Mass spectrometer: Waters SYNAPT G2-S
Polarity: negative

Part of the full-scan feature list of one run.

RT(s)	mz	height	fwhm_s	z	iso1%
544	545.345	4.5e2	12	-	-
544	230.987	4.2e2	15	-	-
544	532.081	4.1e2	12	-	-
545	350.124	1.6e3	12	-	-
545	277.147	1.5e3	23	-	-
545	96.960	8.9e2	14	-	-
545	389.979	8.3e2	4	-	-
545	395.104	8.0e2	12	-	-
545	301.096	4.1e2	14	-	-
546	469.108	1.2e3	13	-	-
546	353.979	1.2e3	8	-	-
546	553.282	1.2e3	9	-	-
546	330.979	1.1e3	6	-	-
546	537.096	8.6e2	12	-	-
546	433.196	7.7e2	7	-	-
546	326.186	5.6e2	43	-	-
546	275.886	5.3e2	31	-	-
546	546.833	4.3e2	23	-	-
546	254.073	4.0e2	12	-	-
546	398.131	4.0e2	26	-	-
547	401.122	1.2e3	13	-	-
547	503.301	8.9e2	8	-	-
547	410.859	6.9e2	52	-	-
547	407.169	5.8e2	9	-	-
547	325.103	5.6e2	12	-	-
547	271.063	5.2e2	22	-	-
547	473.050	4.3e2	10	-	-
547	533.086	4.3e2	7	-	-
548	268.148	1.4e3	14	-	-
548	369.226	5.6e2	39	-	-
548	262.010	4.5e2	8	-	-
549	479.069	1.3e3	6	-	-
549	291.162	9.6e2	15	-	-
549	224.564	6.9e2	19	-	-
549	367.077	6.9e2	18	-	-
549	468.969	6.1e2	9	-	-
549	446.967	6.0e2	18	-	-
549	599.212	5.4e2	36	-	-
549	326.188	5.2e2	14	-	-
549	365.194	5.1e2	8	-	-
549	411.241	4.6e2	10	-	-
551	379.210	2.0e3	6	-	-
551	369.098	1.7e3	60	-	-
551	343.230	5.0e2	18	-	-
551	447.189	4.8e2	12	-	-
552	500.278	9.5e2	19	1	39
552	304.192	8.0e2	47	-	-
552	464.282	4.7e2	11	-	-
552	159.893	4.1e2	13	-	-
553	513.114	6.2e2	12	-	-
553	254.623	5.4e2	12	-	-
553	197.191	4.8e2	68	-	-
553	341.195	4.6e2	21	-	-
553	451.197	4.3e2	9	-	-
553	536.061	4.0e2	10	-	-
554	421.135	7.7e2	14	-	-
554	384.213	7.6e2	11	-	-
554	306.207	7.3e2	94	-	-
554	382.231	5.7e2	11	-	-
555	471.262	1.4e3	12	1	48
555	234.150	8.2e2	47	-	-
555	253.181	8.1e2	15	-	-
555	309.152	7.6e2	20	-	-
555	287.179	5.1e2	12	-	-
555	310.930	4.4e2	11	-	-
555	478.848	4.3e2	20	-	-
556	206.898	1.5e3	71	-	-
556	389.197	1.5e3	17	-	-
556	515.287	1.4e3	10	-	-
556	579.336	1.2e3	5	-	-
556	353.199	7.5e2	11	-	-
556	300.809	7.5e2	72	-	-
556	223.170	4.8e2	22	-	-
556	347.262	4.5e2	14	-	-
556	366.144	4.0e2	14	-	-
557	327.217	1.6e3	12	-	-
557	299.148	9.8e2	17	-	-
557	559.313	9.4e2	9	-	-
557	242.183	8.5e2	74	-	-
557	184.916	7.0e2	77	-	-
557	502.122	6.6e2	47	-	-
557	412.147	5.0e2	6	-	-
557	349.201	4.9e2	15	-	-
557	295.608	4.8e2	11	-	-
558	342.872	1.4e3	80	-	-
558	258.845	6.7e2	24	-	-
558	375.098	5.1e2	16	-	-
558	379.276	4.5e2	12	-	-
558	334.203	4.1e2	8	-	-
559	365.140	1.3e3	16	-	-
559	593.161	4.1e2	9	-	-
560	379.210	1.4e3	5	-	-
560	461.128	8.3e2	17	-	-
560	478.261	5.4e2	69	-	-
560	532.086	4.2e2	17	-	-
560	335.188	4.2e2	17	-	-
562	371.243	1.6e3	5	-	-
562	391.249	1.5e3	19	-	-
562	383.241	1.2e3	7	-	-
562	297.206	1.0e3	7	-	-
562	393.224	7.3e2	7	-	-
562	397.077	6.8e2	18	-	-
562	536.064	5.8e2	15	-	-
562	247.076	4.8e2	6	-	-
562	393.174	4.8e2	14	-	-
562	282.120	4.7e2	24	-	-
563	184.984	1.7e3	17	-	-
563	329.251	1.3e3	62	-	-
563	449.090	9.6e2	16	-	-
563	409.099	8.7e2	11	1	37
563	437.069	8.2e2	22	-	-
563	384.116	5.6e2	34	-	-
563	225.186	5.4e2	27	-	-
564	478.845	5.3e2	39	-	-
564	569.102	4.0e2	17	-	-
565	118.927	1.9e3	81	-	-
565	377.160	1.8e3	13	1	24
565	361.198	9.6e2	11	-	-
565	454.092	7.6e2	34	-	-
565	174.864	5.0e2	85	-	-
565	529.267	4.8e2	24	-	-
565	357.136	4.5e2	25	-	-
566	294.215	8.0e2	5	-	-
566	245.568	7.2e2	25	-	-
566	451.141	5.1e2	17	-	-
567	411.235	1.1e3	10	-	-
567	657.329	7.7e2	21	-	-
567	552.069	7.0e2	41	-	-
567	275.201	6.8e2	6	-	-
567	239.075	6.2e2	9	-	-
567	367.211	4.4e2	16	-	-
568	309.206	1.8e3	5	-	-
568	501.120	1.7e3	6	-	-
568	347.150	1.3e3	21	-	-
568	372.958	8.6e2	4	-	-
569	379.088	8.4e2	17	-	-
569	312.225	7.2e2	9	-	-
569	254.851	6.6e2	30	-	-
569	212.979	4.2e2	15	-	-
570	493.117	7.7e2	9	-	-
570	250.181	4.4e2	19	-	-
571	419.080	8.7e2	19	-	-
571	393.266	8.2e2	47	-	-
571	344.250	7.0e2	10	-	-
571	319.194	6.4e2	23	-	-
571	308.197	5.8e2	46	-	-
571	197.155	4.7e2	61	-	-
573	171.139	1.7e3	6	-	-
573	271.063	1.6e3	5	-	-
573	496.963	1.2e3	12	-	-
573	257.846	1.1e3	66	-	-
573	314.158	6.5e2	14	-	-
574	421.186	1.8e3	11	-	-
574	383.113	1.4e3	57	-	-
574	518.965	1.1e3	15	-	-
574	277.174	7.0e2	20	-	-
574	453.124	6.7e2	14	-	-
574	344.159	6.2e2	8	-	-
574	238.836	4.6e2	46	-	-
574	576.227	4.2e2	28	-	-
575	497.150	9.0e2	7	-	-
575	391.208	7.8e2	6	-	-
575	355.158	5.9e2	33	-	-
575	433.143	5.7e2	5	-	-
575	328.662	5.4e2	29	-	-
575	371.186	5.3e2	43	-	-
575	338.760	4.7e2	18	-	-
576	411.143	1.2e3	25	1	24
576	298.170	9.3e2	8	-	-
576	562.248	7.4e2	46	-	-
576	270.215	6.2e2	11	-	-
576	118.934	5.9e2	47	-	-
576	223.028	4.1e2	9	-	-
577	465.212	1.5e3	9	-	-
577	345.130	1.2e3	5	-	-
577	500.277	9.7e2	7	-	-
577	304.203	9.6e2	27	-	-
577	443.348	9.4e2	9	-	-
577	425.255	7.1e2	21	-	-
577	509.166	5.5e2	24	-	-
577	144.923	4.9e2	30	-	-
578	313.178	1.7e3	8	-	-
578	482.292	1.1e3	76	-	-
578	509.237	1.1e3	12	-	-
578	513.106	1.1e3	23	-	-
578	381.167	8.6e2	3	-	-
578	511.177	6.4e2	15	-	-
578	557.114	4.4e2	7	-	-
580	415.084	1.3e3	19	-	-
580	351.219	1.3e3	41	-	-
580	391.251	1.1e3	79	-	-
580	200.851	7.4e2	48	-	-
580	510.252	6.4e2	37	-	-
580	514.110	6.1e2	8	-	-
580	338.581	5.3e2	9	-	-
580	239.085	4.8e2	13	-	-
580	169.992	4.7e2	12	-	-
580	463.270	4.4e2	35	-	-
580	398.131	4.1e2	18	-	-
581	573.329	1.8e3	10	1	31
581	375.093	1.3e3	19	-	-
581	617.354	9.2e2	9	1	47
581	323.168	8.2e2	19	-	-
581	661.380	6.2e2	10	-	-
581	421.173	5.5e2	12	-	-
581	294.830	5.4e2	91	-	-
581	290.176	4.1e2	37	-	-
582	239.066	1.5e3	4	-	-
582	493.098	1.3e3	29	1	45
582	258.085	9.5e2	26	-	-
582	445.170	7.3e2	30	-	-
582	278.606	7.2e2	8	-	-
582	238.579	6.3e2	42	-	-
582	475.191	5.4e2	31	-	-
582	285.079	5.2e2	35	-	-
582	460.194	4.3e2	20	-	-
582	357.133	4.0e2	15	-	-
584	553.263	7.7e2	12	-	-
584	368.796	6.7e2	54	-	-
584	314.166	4.5e2	19	-	-
584	275.886	4.0e2	7	-	-
585	451.085	1.9e3	17	1	32
585	369.226	7.1e2	8	-	-
585	329.576	5.9e2	77	-	-
585	290.212	5.0e2	47	-	-
585	346.814	4.2e2	7	-	-
586	270.215	9.4e2	5	-	-
586	419.208	8.2e2	23	-	-
586	515.128	4.5e2	18	-	-
587	183.012	1.1e3	18	-	-
587	447.143	5.5e2	21	-	-
587	282.120	4.8e2	9	-	-
588	431.152	9.4e2	22	-	-
588	253.181	5.3e2	6	-	-
588	240.911	4.5e2	37	-	-
588	522.281	4.0e2	12	-	-
589	297.112	1.2e3	4	-	-
589	601.229	1.0e3	15	-	-
589	598.209	6.6e2	13	-	-
589	383.188	4.7e2	29	-	-
590	335.189	1.8e3	17	-	-
590	328.162	1.4e3	12	-	-
590	395.151	1.4e3	5	-	-
590	88.040	1.4e3	4	-	-
590	435.143	8.8e2	6	-	-
590	412.095	7.5e2	15	-	-
590	317.209	7.0e2	7	-	-
590	313.610	6.8e2	12	-	-
590	788.358	4.8e2	28	-	-
591	251.201	4.4e2	32	-	-
592	584.230	1.9e3	110	-	-
592	341.232	8.4e2	15	-	-
592	445.174	6.1e2	9	-	-
592	339.180	5.9e2	10	-	-
593	562.249	1.3e3	44	-	-
593	385.257	1.3e3	4	-	-
593	397.129	1.1e3	52	-	-
593	213.015	5.3e2	34	-	-
595	238.577	7.6e2	6	-	-
595	413.093	4.8e2	16	-	-
596	551.244	1.2e3	16	-	-
596	214.859	1.2e3	71	-	-
596	375.173	1.1e3	8	-	-
596	395.245	1.0e3	29	-	-
596	295.609	6.6e2	45	-	-
596	475.091	6.5e2	26	-	-
596	585.233	6.3e2	75	-	-
596	391.175	4.9e2	13	-	-
597	483.297	6.9e2	48	-	-
597	395.105	5.6e2	19	-	-
597	568.961	5.5e2	13	-	-
597	224.563	4.3e2	20	-	-
597	59.014	4.2e2	12	-	-
597	432.155	4.2e2	18	-	-
597	212.979	4.0e2	11	-	-
598	563.150	6.3e2	20	-	-
598	497.141	5.4e2	13	-	-
598	264.197	5.4e2	55	-	-
598	338.580	4.3e2	9	-	-
599	291.160	1.2e3	9	-	-
599	546.960	8.0e2	11	-	-
599	435.095	6.4e2	15	-	-
599	330.583	6.1e2	37	-	-
599	351.135	4.5e2	11	-	-
599	246.576	4.5e2	16	-	-
599	559.148	4.5e2	11	-	-
599	363.162	4.2e2	12	-	-
600	378.156	1.1e3	17	-	-
600	362.169	1.0e3	18	-	-
600	737.392	8.1e2	12	-	-
600	629.128	5.9e2	18	-	-
601	381.112	1.2e3	4	-	-
601	625.186	8.2e2	18	-	-
601	434.097	7.7e2	19	-	-
601	435.203	6.0e2	23	-	-
601	356.159	4.6e2	12	-	-
601	341.230	4.4e2	7	-	-
601	558.203	4.3e2	16	-	-
601	209.079	4.1e2	26	-	-
602	371.326	1.5e3	6	-	-
602	479.184	1.1e3	11	-	-
602	865.438	8.4e2	9	1	59
602	464.281	6.6e2	51	-	-
602	357.137	5.2e2	26	-	-
602	693.173	4.8e2	16	-	-
602	429.152	4.7e2	19	-	-
602	338.760	4.7e2	39	-	-
602	457.006	4.6e2	4	-	-
603	455.267	1.6e3	15	-	-
603	355.247	1.4e3	9	-	-
603	267.196	1.3e3	31	-	-
603	487.246	1.1e3	4	-	-
603	506.201	9.8e2	16	-	-
603	492.165	9.7e2	53	-	-
603	100.926	8.6e2	83	-	-
603	593.157	8.0e2	9	1	52
603	511.175	7.3e2	16	-	-
604	557.199	1.6e3	15	-	-
604	351.138	4.6e2	16	-	-
606	335.221	1.4e3	7	-	-
606	218.853	8.4e2	64	-	-
607	325.238	8.9e2	7	-	-
607	439.272	7.5e2	9	-	-
607	462.269	6.6e2	10	-	-
607	366.235	4.9e2	16	-	-
607	263.132	4.5e2	40	-	-
608	552.073	4.2e2	11	-	-
609	439.229	1.9e3	4	-	-
609	409.141	6.1e2	32	-	-
610	747.465	8.8e2	7	-	-
610	330.583	4.4e2	23	-	-
611	553.185	5.4e2	41	-	-
611	313.606	5.0e2	21	-	-
611	379.212	5.0e2	5	-	-
611	296.616	4.7e2	24	-	-
612	176.895	1.2e3	125	-	-
612	407.200	4.5e2	25	-	-
613	277.145	1.8e3	6	-	-
613	457.253	5.2e2	15	-	-
613	529.142	4.3e2	18	-	-
613	397.167	4.2e2	26	-	-
614	399.274	1.7e3	4	-	-
614	183.012	8.9e2	24	-	-
614	314.109	4.4e2	11	-	-
615	437.128	6.3e2	11	-	-
615	426.109	6.1e2	24	-	-
617	405.191	1.1e3	20	-	-
617	477.120	7.9e2	9	-	-
617	340.217	6.5e2	66	-	-
617	242.987	4.0e2	11	-	-
617	312.176	4.0e2	13	-	-
618	465.100	1.2e3	27	1	43
618	165.041	5.7e2	6	-	-
619	239.084	5.5e2	27	-	-
620	423.231	1.0e3	7	-	-
620	461.157	5.8e2	18	-	-
620	531.115	5.7e2	66	-	-
621	341.215	8.1e2	45	-	-
621	248.165	7.3e2	23	-	-
621	305.178	6.5e2	18	-	-
621	290.212	5.5e2	25	-	-
621	452.974	5.0e2	10	-	-
621	339.183	4.5e2	33	-	-
621	312.225	4.1e2	15	-	-
622	423.222	1.5e3	7	-	-
622	241.217	1.4e3	9	-	-
622	327.190	1.4e3	9	-	-
622	353.200	1.1e3	11	-	-
622	596.956	7.5e2	12	-	-
622	305.082	6.8e2	11	-	-
622	304.191	5.2e2	17	-	-
622	419.238	4.6e2	12	-	-
622	481.154	4.5e2	14	-	-
622	251.051	4.4e2	24	-	-
622	422.182	4.2e2	19	-	-
622	254.622	4.1e2	10	-	-
623	449.217	9.9e2	13	-	-
623	328.664	7.5e2	8	-	-
623	279.233	4.9e2	35	-	-
623	369.263	4.9e2	6	-	-
623	410.161	4.8e2	21	-	-
623	434.133	4.3e2	14	-	-
623	318.208	4.3e2	5	-	-
623	432.971	4.2e2	5	-	-
623	427.260	4.2e2	12	-	-
624	394.174	7.9e2	20	-	-
624	356.160	5.0e2	21	-	-
624	287.032	4.9e2	20	-	-
624	618.956	4.9e2	13	-	-
625	311.201	1.7e3	6	-	-
625	491.358	4.3e2	22	-	-
625	211.206	4.0e2	13	-	-
626	433.132	1.3e3	19	-	-
626	511.174	1.2e3	15	-	-
626	375.181	1.2e3	22	-	-
626	447.111	7.0e2	14	-	-
626	337.183	5.7e2	33	-	-
626	295.608	5.3e2	17	-	-
626	469.213	4.8e2	7	-	-
626	253.064	4.6e2	25	-	-
